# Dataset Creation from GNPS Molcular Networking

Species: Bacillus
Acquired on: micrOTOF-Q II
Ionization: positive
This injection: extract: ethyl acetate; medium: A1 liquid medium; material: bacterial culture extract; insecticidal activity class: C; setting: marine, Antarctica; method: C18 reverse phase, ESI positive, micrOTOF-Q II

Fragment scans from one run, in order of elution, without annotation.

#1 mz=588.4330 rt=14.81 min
peak 105.067 I=0.17
peak 130.092 I=0.19
peak 311.208 I=0.18
peak 327.186 I=0.14
peak 415.257 I=0.25
peak 553.394 I=1.00
peak 554.397 I=0.57
peak 571.397 I=0.27
peak 586.287 I=0.20
peak 588.426 I=0.69

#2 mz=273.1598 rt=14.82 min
peak 105.068 I=0.03
peak 106.068 I=0.03
peak 107.082 I=0.02
peak 121.074 I=0.05
peak 156.080 I=0.03
peak 253.134 I=0.03
peak 257.122 I=0.03
peak 258.139 I=0.17
peak 259.146 I=0.04
peak 273.161 I=1.00

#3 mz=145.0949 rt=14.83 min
peak 112.021 I=1.00
peak 112.141 I=0.04
peak 113.043 I=0.13
peak 114.032 I=0.21
peak 126.031 I=0.40

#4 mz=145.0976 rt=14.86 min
peak 91.047 I=0.19
peak 94.989 I=0.46
peak 112.021 I=0.80
peak 113.032 I=1.00
peak 114.069 I=0.46
peak 128.063 I=0.41

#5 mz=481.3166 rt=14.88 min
peak 97.074 I=0.14
peak 115.067 I=0.04
peak 144.079 I=0.06
peak 278.206 I=0.04
peak 338.237 I=0.04
peak 368.220 I=0.04
peak 420.154 I=0.04
peak 463.285 I=0.03
peak 479.313 I=0.05
peak 481.317 I=1.00

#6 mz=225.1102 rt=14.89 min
peak 101.035 I=0.18
peak 102.046 I=0.94
peak 103.049 I=0.30
peak 107.081 I=0.21
peak 115.058 I=0.38
peak 128.055 I=0.66
peak 129.059 I=1.00
peak 130.061 I=0.21
peak 133.052 I=0.97
peak 155.063 I=0.37

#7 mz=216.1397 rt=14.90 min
peak 93.053 I=0.07
peak 95.063 I=0.11
peak 96.040 I=0.07
peak 97.098 I=0.08
peak 100.079 I=0.08
peak 103.051 I=0.45
peak 105.069 I=1.00
peak 106.066 I=0.07
peak 125.029 I=0.06
peak 130.068 I=0.07

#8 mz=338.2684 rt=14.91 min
peak 90.054 I=0.53
peak 105.070 I=1.00
peak 107.088 I=0.71
peak 136.074 I=0.47
peak 152.101 I=0.45
peak 180.138 I=0.59
peak 292.251 I=0.86
peak 296.226 I=0.56
peak 321.251 I=0.62
peak 336.154 I=0.55

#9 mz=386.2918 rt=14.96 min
peak 310.232 I=0.32
peak 313.186 I=0.18
peak 328.115 I=0.22
peak 332.232 I=0.21
peak 335.233 I=0.33
peak 353.247 I=1.00
peak 354.256 I=0.20
peak 368.299 I=0.44
peak 369.169 I=0.25
peak 371.255 I=0.46

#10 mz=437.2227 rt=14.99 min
peak 103.048 I=0.16
peak 105.063 I=0.17
peak 110.066 I=0.18
peak 154.062 I=0.17
peak 264.152 I=0.23
peak 309.142 I=0.16
peak 378.279 I=0.52
peak 404.211 I=0.20
peak 435.266 I=0.18
peak 437.221 I=1.00

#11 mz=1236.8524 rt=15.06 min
peak 353.249 I=0.52
peak 371.260 I=0.21
peak 389.270 I=0.76
peak 390.273 I=0.19
peak 424.306 I=0.66
peak 425.311 I=0.18
peak 813.553 I=0.19
peak 830.582 I=1.00
peak 831.582 I=0.59
peak 832.587 I=0.17

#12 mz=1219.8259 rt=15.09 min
peak 335.234 I=0.13
peak 353.247 I=0.73
peak 354.249 I=0.26
peak 371.262 I=0.35
peak 389.266 I=0.60
peak 390.271 I=0.29
peak 813.547 I=1.00
peak 814.560 I=0.52
peak 815.555 I=0.20
peak 961.542 I=0.10

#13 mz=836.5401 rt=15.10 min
peak 414.190 I=0.15
peak 414.344 I=0.12
peak 429.260 I=0.70
peak 430.264 I=1.00
peak 431.250 I=0.35
peak 432.214 I=0.36
peak 432.372 I=0.17
peak 433.217 I=0.23
peak 434.158 I=0.13
peak 470.281 I=0.11

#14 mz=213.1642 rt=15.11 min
peak 93.049 I=0.27
peak 97.076 I=0.26
peak 98.053 I=0.36
peak 100.073 I=0.97
peak 105.063 I=0.31
peak 108.080 I=0.25
peak 115.050 I=1.00
peak 146.086 I=0.26
peak 147.083 I=0.31
peak 154.063 I=0.30

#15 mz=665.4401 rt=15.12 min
peak 145.096 I=0.14
peak 157.098 I=0.18
peak 259.166 I=1.00
peak 260.168 I=0.23
peak 353.250 I=0.35
peak 371.258 I=0.18
peak 389.270 I=0.46
peak 390.273 I=0.13
peak 407.281 I=0.45
peak 408.285 I=0.12

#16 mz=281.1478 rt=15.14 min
peak 102.048 I=0.19
peak 117.017 I=0.19
peak 119.074 I=0.14
peak 253.097 I=0.14
peak 254.150 I=0.14
peak 264.094 I=0.19
peak 264.197 I=0.16
peak 265.100 I=0.19
peak 279.148 I=0.20
peak 281.148 I=1.00

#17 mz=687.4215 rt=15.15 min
peak 281.149 I=0.46
peak 282.148 I=0.09
peak 408.277 I=0.03
peak 409.287 I=0.03
peak 429.261 I=1.00
peak 430.264 I=0.33
peak 431.263 I=0.03
peak 447.276 I=0.03
peak 470.289 I=0.09
peak 471.289 I=0.04

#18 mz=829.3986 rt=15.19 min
peak 353.247 I=0.17
peak 354.251 I=0.06
peak 389.274 I=0.06
peak 407.279 I=0.20
peak 408.281 I=0.06
peak 424.270 I=1.00
peak 425.277 I=0.18
peak 426.277 I=0.05
peak 571.246 I=0.15
peak 572.237 I=0.23

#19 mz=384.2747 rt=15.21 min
peak 98.058 I=0.33
peak 99.050 I=0.11
peak 107.083 I=0.11
peak 116.067 I=0.22
peak 117.065 I=0.12
peak 162.074 I=0.12
peak 331.264 I=0.22
peak 366.270 I=0.27
peak 367.249 I=0.12
peak 382.253 I=1.00

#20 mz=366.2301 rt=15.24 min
peak 115.017 I=0.43
peak 125.089 I=0.50
peak 130.065 I=0.40
peak 135.098 I=0.31
peak 136.057 I=0.37
peak 287.092 I=0.32
peak 298.071 I=1.00
peak 311.103 I=0.40
peak 315.192 I=0.51
peak 351.160 I=0.37

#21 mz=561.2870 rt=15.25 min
peak 205.832 I=0.15
peak 302.110 I=0.18
peak 303.128 I=1.00
peak 305.099 I=0.18
peak 316.153 I=0.18
peak 384.150 I=0.22
peak 428.200 I=0.16
peak 526.264 I=0.15
peak 543.132 I=0.16
peak 559.230 I=0.33

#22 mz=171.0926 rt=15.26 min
peak 100.109 I=0.42
peak 102.043 I=0.49
peak 102.099 I=0.49
peak 103.051 I=0.75
peak 104.055 I=0.62
peak 105.053 I=0.51
peak 108.044 I=0.43
peak 110.996 I=0.40
peak 115.049 I=1.00
peak 116.045 I=0.35

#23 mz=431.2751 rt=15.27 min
peak 101.056 I=0.74
peak 112.108 I=0.23
peak 258.177 I=0.82
peak 260.180 I=0.24
peak 285.215 I=0.58
peak 319.103 I=0.30
peak 412.340 I=0.25
peak 414.337 I=0.72
peak 429.304 I=0.39
peak 431.272 I=1.00

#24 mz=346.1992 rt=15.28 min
peak 91.056 I=0.26
peak 97.062 I=0.36
peak 105.076 I=0.37
peak 107.086 I=0.44
peak 145.089 I=0.34
peak 199.187 I=0.26
peak 288.058 I=0.26
peak 295.232 I=1.00
peak 313.230 I=0.28
peak 344.207 I=0.48

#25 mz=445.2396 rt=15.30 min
peak 144.091 I=0.08
peak 160.079 I=0.09
peak 275.163 I=0.07
peak 302.167 I=0.24
peak 313.130 I=0.11
peak 352.254 I=0.08
peak 426.325 I=0.11
peak 427.318 I=0.10
peak 443.255 I=0.17
peak 445.233 I=1.00

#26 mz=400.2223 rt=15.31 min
peak 105.071 I=0.03
peak 126.035 I=0.04
peak 129.058 I=0.14
peak 130.062 I=0.03
peak 133.050 I=0.06
peak 173.064 I=0.03
peak 327.261 I=0.04
peak 384.277 I=0.16
peak 398.345 I=0.26
peak 400.224 I=1.00

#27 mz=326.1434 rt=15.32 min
peak 97.058 I=0.14
peak 100.073 I=0.15
peak 103.064 I=0.15
peak 107.089 I=0.15
peak 130.066 I=0.48
peak 132.088 I=0.19
peak 262.099 I=0.19
peak 280.128 I=0.61
peak 308.211 I=0.14
peak 326.148 I=1.00

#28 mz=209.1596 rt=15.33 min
peak 91.049 I=0.14
peak 106.066 I=0.14
peak 108.080 I=0.23
peak 114.074 I=0.12
peak 115.054 I=1.00
peak 116.057 I=0.21
peak 122.074 I=0.11
peak 142.060 I=0.12
peak 168.059 I=0.16
peak 169.069 I=0.12

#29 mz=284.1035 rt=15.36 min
peak 89.036 I=0.14
peak 99.010 I=0.13
peak 105.051 I=0.09
peak 111.065 I=0.09
peak 140.047 I=0.97
peak 141.076 I=0.12
peak 166.060 I=0.12
peak 167.062 I=0.44
peak 266.188 I=0.09
peak 284.107 I=1.00

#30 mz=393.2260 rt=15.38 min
peak 105.066 I=0.21
peak 280.107 I=0.12
peak 283.190 I=1.00
peak 284.193 I=0.18
peak 285.194 I=0.14
peak 321.249 I=0.47
peak 322.242 I=0.14
peak 339.256 I=0.29
peak 391.108 I=0.17
peak 393.226 I=0.53

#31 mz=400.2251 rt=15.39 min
peak 98.095 I=0.07
peak 105.067 I=0.11
peak 309.256 I=0.12
peak 327.269 I=1.00
peak 328.270 I=0.29
peak 329.272 I=0.08
peak 345.275 I=0.39
peak 346.280 I=0.20
peak 398.338 I=0.25
peak 400.231 I=0.19

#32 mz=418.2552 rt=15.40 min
peak 287.033 I=0.13
peak 302.095 I=0.33
peak 303.119 I=0.13
peak 304.099 I=0.14
peak 384.273 I=0.62
peak 385.276 I=0.26
peak 398.323 I=0.17
peak 399.279 I=0.20
peak 416.299 I=0.22
peak 418.252 I=1.00

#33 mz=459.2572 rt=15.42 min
peak 95.056 I=0.03
peak 103.052 I=0.01
peak 117.069 I=0.04
peak 144.081 I=0.08
peak 145.086 I=0.01
peak 297.125 I=0.01
peak 316.179 I=0.18
peak 317.178 I=0.02
peak 457.293 I=0.02
peak 459.254 I=1.00

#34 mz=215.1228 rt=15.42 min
peak 103.049 I=0.44
peak 117.079 I=0.26
peak 126.039 I=0.26
peak 128.062 I=0.77
peak 130.070 I=1.00
peak 131.065 I=0.41
peak 143.078 I=0.35
peak 146.110 I=0.26
peak 154.068 I=0.31
peak 155.053 I=0.31

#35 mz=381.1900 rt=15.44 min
peak 105.061 I=0.11
peak 303.089 I=0.08
peak 311.139 I=0.11
peak 320.185 I=0.13
peak 335.183 I=0.10
peak 363.281 I=0.12
peak 364.203 I=0.09
peak 365.176 I=0.08
peak 379.190 I=0.20
peak 381.194 I=1.00

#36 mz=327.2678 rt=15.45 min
peak 95.081 I=0.22
peak 116.058 I=0.21
peak 132.081 I=0.27
peak 263.190 I=0.20
peak 273.171 I=0.20
peak 280.152 I=0.30
peak 309.133 I=0.26
peak 310.249 I=0.37
peak 325.236 I=0.28
peak 327.265 I=1.00

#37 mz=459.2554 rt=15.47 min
peak 95.060 I=0.03
peak 117.068 I=0.03
peak 129.069 I=0.01
peak 143.070 I=0.01
peak 144.081 I=0.17
peak 145.086 I=0.02
peak 316.181 I=0.19
peak 317.192 I=0.06
peak 457.292 I=0.01
peak 459.256 I=1.00

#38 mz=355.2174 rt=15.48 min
peak 91.050 I=0.83
peak 95.055 I=0.58
peak 113.063 I=0.58
peak 119.075 I=0.55
peak 151.087 I=0.83
peak 267.180 I=0.54
peak 270.144 I=0.54
peak 271.121 I=0.53
peak 337.115 I=0.86
peak 353.253 I=1.00

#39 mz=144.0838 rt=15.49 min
peak 100.105 I=0.11
peak 112.022 I=0.42
peak 113.027 I=1.00
peak 114.026 I=0.07
peak 126.065 I=0.28

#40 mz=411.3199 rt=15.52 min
peak 105.069 I=0.40
peak 335.163 I=0.33
peak 341.250 I=0.30
peak 350.232 I=1.00
peak 351.244 I=0.25
peak 373.178 I=0.25
peak 392.264 I=0.27
peak 393.330 I=0.29
peak 395.241 I=0.47
peak 409.254 I=0.24

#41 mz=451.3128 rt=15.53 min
peak 96.046 I=0.07
peak 105.066 I=0.13
peak 144.079 I=0.10
peak 314.130 I=0.09
peak 343.274 I=0.06
peak 387.276 I=0.07
peak 434.295 I=0.08
peak 435.206 I=0.09
peak 449.241 I=0.19
peak 451.310 I=1.00

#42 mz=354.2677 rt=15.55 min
peak 128.051 I=0.49
peak 268.152 I=0.80
peak 278.248 I=0.49
peak 294.183 I=0.58
peak 296.154 I=0.54
peak 319.197 I=0.99
peak 324.206 I=0.90
peak 335.215 I=0.68
peak 337.226 I=1.00
peak 338.275 I=0.57

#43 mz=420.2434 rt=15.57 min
peak 103.054 I=0.03
peak 105.067 I=0.20
peak 117.065 I=0.05
peak 120.079 I=0.03
peak 144.077 I=0.05
peak 277.169 I=0.26
peak 278.170 I=0.05
peak 351.231 I=0.02
peak 386.271 I=0.06
peak 420.241 I=1.00

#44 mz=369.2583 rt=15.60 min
peak 107.052 I=0.07
peak 109.085 I=0.05
peak 115.080 I=0.07
peak 130.060 I=0.07
peak 271.158 I=0.06
peak 296.232 I=0.06
peak 309.144 I=0.07
peak 323.234 I=0.06
peak 350.128 I=0.06
peak 369.259 I=1.00

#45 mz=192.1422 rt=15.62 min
peak 91.051 I=0.44
peak 92.049 I=0.02
peak 95.083 I=0.03
peak 100.070 I=0.09
peak 101.075 I=0.02
peak 119.048 I=1.00
peak 120.050 I=0.10
peak 121.054 I=0.02

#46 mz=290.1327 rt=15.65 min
peak 103.053 I=0.68
peak 105.039 I=0.24
peak 106.066 I=0.26
peak 110.055 I=0.21
peak 115.051 I=0.41
peak 117.064 I=0.78
peak 143.081 I=0.78
peak 144.077 I=1.00
peak 271.148 I=0.41
peak 290.128 I=0.24

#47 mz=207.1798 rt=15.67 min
peak 91.050 I=0.33
peak 95.084 I=1.00
peak 103.074 I=0.25
peak 105.070 I=0.73
peak 106.076 I=0.26
peak 107.072 I=0.45
peak 109.057 I=0.28
peak 109.106 I=0.37
peak 122.096 I=0.45
peak 134.021 I=0.28

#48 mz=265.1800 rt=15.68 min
peak 103.066 I=0.58
peak 105.042 I=0.49
peak 121.040 I=0.11
peak 122.117 I=0.17
peak 130.057 I=1.00
peak 132.040 I=0.64

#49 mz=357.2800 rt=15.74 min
peak 105.068 I=1.00
peak 107.091 I=0.59
peak 110.064 I=0.39
peak 121.093 I=0.26
peak 159.121 I=0.34
peak 275.198 I=0.43
peak 280.192 I=0.46
peak 314.129 I=0.38
peak 321.237 I=0.57
peak 355.233 I=0.67

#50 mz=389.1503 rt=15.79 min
peak 103.054 I=0.04
peak 143.075 I=0.06
peak 144.078 I=0.04
peak 310.239 I=0.51
peak 311.238 I=0.06
peak 330.114 I=1.00
peak 331.120 I=0.16
peak 353.260 I=0.05
peak 371.258 I=0.04
peak 389.154 I=0.09

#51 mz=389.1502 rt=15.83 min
peak 143.071 I=0.08
peak 310.239 I=0.34
peak 311.234 I=0.08
peak 312.098 I=0.06
peak 330.113 I=1.00
peak 331.115 I=0.18
peak 337.248 I=0.08
peak 353.252 I=0.11
peak 371.251 I=0.08
peak 389.150 I=0.13

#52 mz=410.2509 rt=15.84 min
peak 144.079 I=0.05
peak 263.088 I=0.05
peak 309.087 I=0.08
peak 336.247 I=0.05
peak 350.223 I=0.19
peak 351.224 I=0.05
peak 362.152 I=0.06
peak 408.163 I=0.07
peak 408.261 I=0.06
peak 410.253 I=1.00

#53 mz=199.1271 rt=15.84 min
peak 91.048 I=0.29
peak 95.062 I=0.12
peak 103.051 I=0.41
peak 107.063 I=0.61
peak 108.057 I=0.18
peak 115.054 I=0.56
peak 121.076 I=0.89
peak 122.080 I=0.14
peak 128.060 I=1.00
peak 139.093 I=0.14

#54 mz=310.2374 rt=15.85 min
peak 106.078 I=0.78
peak 113.048 I=0.74
peak 117.084 I=1.00
peak 121.059 I=0.67
peak 122.064 I=0.75
peak 124.080 I=0.83
peak 139.099 I=0.97
peak 290.257 I=0.71
peak 308.111 I=0.78
peak 308.245 I=0.83

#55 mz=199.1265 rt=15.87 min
peak 91.047 I=0.56
peak 107.058 I=1.00
peak 112.076 I=0.25
peak 115.054 I=0.49
peak 116.065 I=0.26
peak 121.092 I=0.57
peak 128.062 I=0.95
peak 129.074 I=0.27
peak 139.086 I=0.25
peak 199.129 I=0.48

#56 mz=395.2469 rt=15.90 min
peak 108.082 I=0.61
peak 112.070 I=1.00
peak 117.068 I=0.73
peak 144.028 I=0.82
peak 263.088 I=0.67
peak 279.146 I=0.92
peak 307.038 I=0.58
peak 337.109 I=0.73
peak 348.179 I=0.91
peak 393.218 I=0.63

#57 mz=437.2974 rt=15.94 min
peak 326.161 I=0.03
peak 351.175 I=0.03
peak 378.198 I=0.03
peak 394.098 I=0.04
peak 403.189 I=0.03
peak 419.294 I=0.04
peak 420.239 I=0.03
peak 422.167 I=0.04
peak 435.272 I=0.12
peak 437.300 I=1.00

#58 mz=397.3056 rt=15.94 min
peak 98.091 I=0.50
peak 105.075 I=0.36
peak 130.059 I=0.31
peak 144.085 I=0.25
peak 283.097 I=0.25
peak 337.155 I=0.32
peak 364.294 I=0.42
peak 378.156 I=0.28
peak 380.281 I=1.00
peak 395.225 I=0.90

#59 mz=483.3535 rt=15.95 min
peak 126.123 I=0.80
peak 132.084 I=0.70
peak 291.157 I=0.72
peak 354.174 I=0.82
peak 371.246 I=0.77
peak 420.168 I=0.77
peak 464.212 I=0.75
peak 467.271 I=0.72
peak 481.257 I=0.99
peak 481.345 I=1.00

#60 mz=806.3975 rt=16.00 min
peak 330.117 I=0.40
peak 348.251 I=0.45
peak 365.239 I=0.55
peak 387.230 I=0.45
peak 390.250 I=0.47
peak 407.222 I=0.45
peak 408.274 I=0.42
peak 422.241 I=1.00
peak 424.293 I=0.90
peak 436.285 I=0.40

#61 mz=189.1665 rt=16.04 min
peak 91.054 I=1.00
peak 102.042 I=0.37
peak 105.075 I=0.62
peak 115.048 I=0.30
peak 119.083 I=0.50
peak 121.083 I=0.34
peak 129.038 I=0.38
peak 144.047 I=0.51
peak 146.059 I=0.42
peak 147.117 I=0.36

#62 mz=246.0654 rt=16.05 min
peak 102.042 I=0.16
peak 103.052 I=0.22
peak 105.033 I=1.00
peak 115.054 I=0.12
peak 121.011 I=0.25
peak 128.060 I=0.16
peak 129.040 I=0.63
peak 130.037 I=0.15
peak 132.035 I=0.16
peak 133.028 I=0.44

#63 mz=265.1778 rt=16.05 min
peak 62.916 I=0.09
peak 105.029 I=0.15
peak 109.090 I=0.07
peak 120.076 I=0.08
peak 121.060 I=0.07
peak 123.116 I=0.11
peak 131.033 I=0.12
peak 149.102 I=0.09
peak 155.047 I=0.09
peak 265.179 I=1.00

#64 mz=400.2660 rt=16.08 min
peak 98.088 I=0.22
peak 105.062 I=0.35
peak 109.092 I=0.26
peak 331.219 I=0.22
peak 364.280 I=0.55
peak 365.277 I=0.36
peak 366.300 I=0.54
peak 384.276 I=0.32
peak 398.333 I=1.00
peak 400.262 I=0.84

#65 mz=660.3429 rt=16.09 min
peak 101.022 I=0.47
peak 144.081 I=0.19
peak 295.157 I=0.17
peak 345.223 I=0.28
peak 363.236 I=1.00
peak 364.233 I=0.31
peak 399.177 I=0.18
peak 433.196 I=0.15
peak 471.261 I=0.17
peak 601.322 I=0.15

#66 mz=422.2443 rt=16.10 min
peak 335.247 I=0.15
peak 353.244 I=1.00
peak 354.247 I=0.18
peak 366.069 I=0.19
peak 367.273 I=0.14
peak 371.265 I=0.26
peak 385.299 I=0.48
peak 386.321 I=0.25
peak 387.293 I=0.17
peak 420.269 I=0.19

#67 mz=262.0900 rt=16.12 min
peak 94.060 I=0.05
peak 97.006 I=0.13
peak 99.025 I=0.49
peak 100.030 I=0.05
peak 109.091 I=0.07
peak 113.031 I=0.21
peak 126.040 I=0.93
peak 127.039 I=0.13
peak 128.029 I=0.12
peak 262.092 I=1.00

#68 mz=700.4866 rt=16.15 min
peak 335.181 I=0.30
peak 339.210 I=0.26
peak 344.258 I=0.94
peak 345.248 I=1.00
peak 363.302 I=0.28
peak 383.070 I=0.26
peak 415.179 I=0.30
peak 471.321 I=0.27
peak 665.296 I=0.45
peak 697.421 I=0.34

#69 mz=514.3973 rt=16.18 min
peak 105.063 I=0.04
peak 126.020 I=0.04
peak 327.205 I=0.04
peak 464.282 I=1.00
peak 465.279 I=0.04
peak 479.363 I=0.13
peak 480.349 I=0.04
peak 482.295 I=0.15
peak 500.307 I=0.06
peak 512.272 I=0.03

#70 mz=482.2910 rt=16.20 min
peak 307.224 I=0.26
peak 308.134 I=0.26
peak 339.161 I=0.31
peak 349.172 I=0.28
peak 365.190 I=0.32
peak 411.290 I=0.32
peak 444.329 I=0.25
peak 464.271 I=0.67
peak 480.295 I=0.78
peak 482.289 I=1.00

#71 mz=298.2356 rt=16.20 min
peak 95.013 I=0.67
peak 95.073 I=0.65
peak 111.112 I=0.78
peak 117.052 I=0.87
peak 124.070 I=0.81
peak 125.053 I=0.86
peak 132.069 I=0.86
peak 172.011 I=1.00
peak 279.126 I=1.00
peak 283.118 I=0.65

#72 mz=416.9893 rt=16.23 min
peak 136.058 I=0.03
peak 158.976 I=0.06
peak 160.974 I=0.06
peak 285.024 I=0.03
peak 330.221 I=0.02
peak 342.219 I=0.03
peak 348.236 I=0.09
peak 414.995 I=0.39
peak 415.177 I=0.03
peak 416.991 I=1.00

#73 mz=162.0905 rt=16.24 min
peak 102.042 I=0.18
peak 103.054 I=0.14
peak 105.065 I=1.00
peak 107.053 I=0.13
peak 109.008 I=0.12
peak 115.054 I=0.15
peak 117.055 I=0.23
peak 119.046 I=0.18
peak 120.049 I=0.14
peak 123.062 I=0.19

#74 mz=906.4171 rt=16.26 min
peak 289.089 I=0.52
peak 410.285 I=0.74
peak 425.272 I=0.67
peak 465.286 I=0.55
peak 507.353 I=0.77
peak 508.329 I=0.56
peak 522.284 I=0.77
peak 529.318 I=0.54
peak 551.297 I=1.00
peak 867.968 I=0.56

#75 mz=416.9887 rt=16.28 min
peak 122.995 I=0.03
peak 124.009 I=0.02
peak 136.062 I=0.02
peak 158.976 I=0.15
peak 160.974 I=0.08
peak 330.224 I=0.02
peak 348.240 I=0.04
peak 360.234 I=0.02
peak 414.992 I=0.36
peak 416.990 I=1.00

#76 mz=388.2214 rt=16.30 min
peak 105.072 I=0.18
peak 126.035 I=0.18
peak 337.239 I=0.77
peak 350.220 I=0.37
peak 351.231 I=0.41
peak 352.227 I=0.18
peak 355.245 I=0.22
peak 368.211 I=0.23
peak 386.236 I=0.23
peak 388.225 I=1.00

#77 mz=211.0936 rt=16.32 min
peak 115.054 I=1.00
peak 116.054 I=0.13
peak 139.053 I=0.07
peak 140.050 I=0.31
peak 141.055 I=0.08
peak 142.064 I=0.06
peak 167.062 I=0.05
peak 168.069 I=0.08
peak 169.077 I=0.16
peak 211.093 I=0.07

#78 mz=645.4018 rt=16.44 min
peak 101.026 I=0.18
peak 133.094 I=0.18
peak 358.247 I=0.16
peak 383.324 I=0.18
peak 431.290 I=0.17
peak 567.239 I=0.14
peak 609.371 I=0.22
peak 611.435 I=1.00
peak 612.430 I=0.34
peak 643.354 I=0.19

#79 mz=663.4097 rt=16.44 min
peak 283.240 I=0.30
peak 307.190 I=1.00
peak 323.181 I=0.32
peak 373.268 I=0.92
peak 383.329 I=0.65
peak 401.339 I=0.36
peak 431.271 I=0.33
peak 627.377 I=0.36
peak 661.322 I=0.36
peak 661.460 I=0.53

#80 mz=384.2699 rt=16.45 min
peak 99.016 I=0.17
peak 111.042 I=0.24
peak 126.036 I=0.24
peak 320.259 I=0.19
peak 324.261 I=0.13
peak 327.130 I=0.21
peak 350.216 I=1.00
peak 364.225 I=0.13
peak 366.257 I=0.16
peak 368.225 I=0.36

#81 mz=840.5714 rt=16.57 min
peak 355.259 I=0.05
peak 418.294 I=0.04
peak 431.278 I=0.71
peak 432.058 I=0.04
peak 432.279 I=1.00
peak 433.281 I=0.48
peak 434.278 I=0.16
peak 436.324 I=0.04
peak 449.272 I=0.03
peak 840.562 I=0.17

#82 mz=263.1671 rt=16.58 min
peak 98.953 I=0.51
peak 99.030 I=0.54
peak 103.052 I=0.59
peak 105.068 I=1.00
peak 118.058 I=0.53
peak 120.104 I=0.47
peak 128.032 I=0.49
peak 163.049 I=0.48
peak 166.156 I=0.27
peak 261.117 I=0.33

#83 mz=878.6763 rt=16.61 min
peak 356.265 I=0.47
peak 364.303 I=0.45
peak 381.318 I=0.89
peak 382.319 I=1.00
peak 417.336 I=0.45
peak 418.333 I=0.61
peak 470.384 I=0.54
peak 471.388 I=0.80
peak 862.646 I=0.68
peak 863.652 I=0.84

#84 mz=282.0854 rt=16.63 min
peak 105.063 I=0.08
peak 108.044 I=0.39
peak 109.050 I=0.93
peak 111.055 I=0.08
peak 115.079 I=0.07
peak 119.031 I=0.09
peak 135.051 I=0.24
peak 155.044 I=0.08
peak 267.201 I=0.09
peak 282.087 I=1.00

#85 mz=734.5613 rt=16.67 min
peak 273.216 I=0.13
peak 326.263 I=0.12
peak 355.264 I=0.80
peak 356.266 I=0.28
peak 373.273 I=0.36
peak 374.277 I=0.15
peak 426.322 I=1.00
peak 427.320 I=0.24
peak 717.529 I=0.33
peak 718.537 I=0.17

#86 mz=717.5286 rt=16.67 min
peak 273.216 I=0.20
peak 307.119 I=0.17
peak 311.094 I=0.17
peak 311.215 I=0.45
peak 316.116 I=0.20
peak 355.264 I=1.00
peak 356.263 I=0.25
peak 373.272 I=0.93
peak 391.283 I=0.30
peak 426.316 I=0.46

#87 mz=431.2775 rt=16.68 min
peak 95.083 I=0.06
peak 299.073 I=0.11
peak 344.245 I=0.12
peak 357.257 I=0.09
peak 358.278 I=0.07
peak 412.302 I=0.08
peak 413.309 I=0.09
peak 429.150 I=0.07
peak 429.262 I=0.09
peak 431.279 I=1.00

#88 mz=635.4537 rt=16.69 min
peak 144.079 I=0.17
peak 255.212 I=0.21
peak 273.235 I=0.21
peak 326.268 I=0.78
peak 327.278 I=0.19
peak 355.264 I=0.95
peak 356.248 I=0.41
peak 373.276 I=1.00
peak 374.279 I=0.39
peak 617.473 I=0.24

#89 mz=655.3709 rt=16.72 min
peak 101.021 I=0.14
peak 144.077 I=0.06
peak 355.260 I=0.11
peak 356.254 I=0.06
peak 357.279 I=1.00
peak 358.276 I=0.21
peak 368.236 I=0.06
peak 373.263 I=0.12
peak 375.279 I=0.09
peak 431.287 I=0.28

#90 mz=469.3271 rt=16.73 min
peak 337.247 I=0.15
peak 355.260 I=1.00
peak 356.265 I=0.28
peak 363.294 I=0.17
peak 373.275 I=0.31
peak 381.314 I=0.24
peak 399.318 I=0.22
peak 414.301 I=0.12
peak 417.336 I=0.15
peak 433.318 I=0.12

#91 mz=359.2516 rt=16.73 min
peak 95.080 I=0.25
peak 97.064 I=0.11
peak 130.057 I=0.12
peak 265.214 I=1.00
peak 266.216 I=0.11
peak 294.244 I=0.11
peak 340.241 I=0.47
peak 341.254 I=0.17
peak 343.110 I=0.11
peak 357.255 I=0.17

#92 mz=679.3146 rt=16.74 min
peak 319.144 I=0.24
peak 373.281 I=0.18
peak 374.282 I=0.17
peak 380.231 I=0.18
peak 416.234 I=0.16
peak 426.318 I=0.28
peak 427.317 I=0.26
peak 431.265 I=0.21
peak 677.365 I=0.87
peak 679.313 I=1.00

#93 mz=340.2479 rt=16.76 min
peak 95.046 I=0.42
peak 103.051 I=0.32
peak 105.072 I=0.45
peak 108.083 I=0.30
peak 109.089 I=0.74
peak 180.103 I=0.30
peak 297.154 I=0.46
peak 321.125 I=0.34
peak 323.190 I=0.70
peak 338.140 I=1.00

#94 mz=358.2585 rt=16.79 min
peak 95.083 I=0.39
peak 105.069 I=0.18
peak 109.100 I=0.23
peak 265.221 I=0.82
peak 266.224 I=0.21
peak 311.245 I=0.12
peak 322.229 I=0.17
peak 323.241 I=0.14
peak 340.247 I=1.00
peak 358.261 I=0.22

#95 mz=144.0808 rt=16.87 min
peak 99.025 I=0.24
peak 112.021 I=0.31
peak 112.946 I=0.10
peak 113.028 I=1.00
peak 114.033 I=0.12
peak 115.032 I=0.28
peak 126.033 I=0.14

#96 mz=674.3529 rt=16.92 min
peak 101.019 I=0.19
peak 105.041 I=0.17
peak 107.079 I=0.18
peak 109.034 I=0.18
peak 109.100 I=0.19
peak 333.208 I=0.15
peak 359.234 I=0.70
peak 360.238 I=0.49
peak 377.245 I=1.00
peak 378.253 I=0.33

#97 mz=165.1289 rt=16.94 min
peak 91.048 I=0.22
peak 103.057 I=0.43
peak 105.072 I=1.00
peak 124.097 I=0.28
peak 149.165 I=0.21

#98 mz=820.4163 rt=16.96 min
peak 109.099 I=0.37
peak 263.086 I=0.42
peak 293.196 I=0.24
peak 361.258 I=0.96
peak 362.258 I=1.00
peak 379.259 I=0.44
peak 380.261 I=0.38
peak 381.255 I=0.33
peak 438.300 I=0.34
peak 605.313 I=0.33

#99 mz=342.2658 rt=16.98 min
peak 99.041 I=0.64
peak 109.103 I=0.76
peak 118.056 I=0.75
peak 129.094 I=0.67
peak 274.170 I=0.75
peak 283.145 I=0.63
peak 297.101 I=0.80
peak 303.009 I=1.00
peak 324.246 I=1.00
peak 336.218 I=0.67

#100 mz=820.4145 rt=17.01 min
peak 101.019 I=0.35
peak 109.095 I=0.37
peak 127.036 I=0.50
peak 361.250 I=0.65
peak 362.254 I=0.63
peak 379.260 I=1.00
peak 380.264 I=0.42
peak 421.272 I=0.43
peak 422.265 I=0.34
peak 641.343 I=0.42
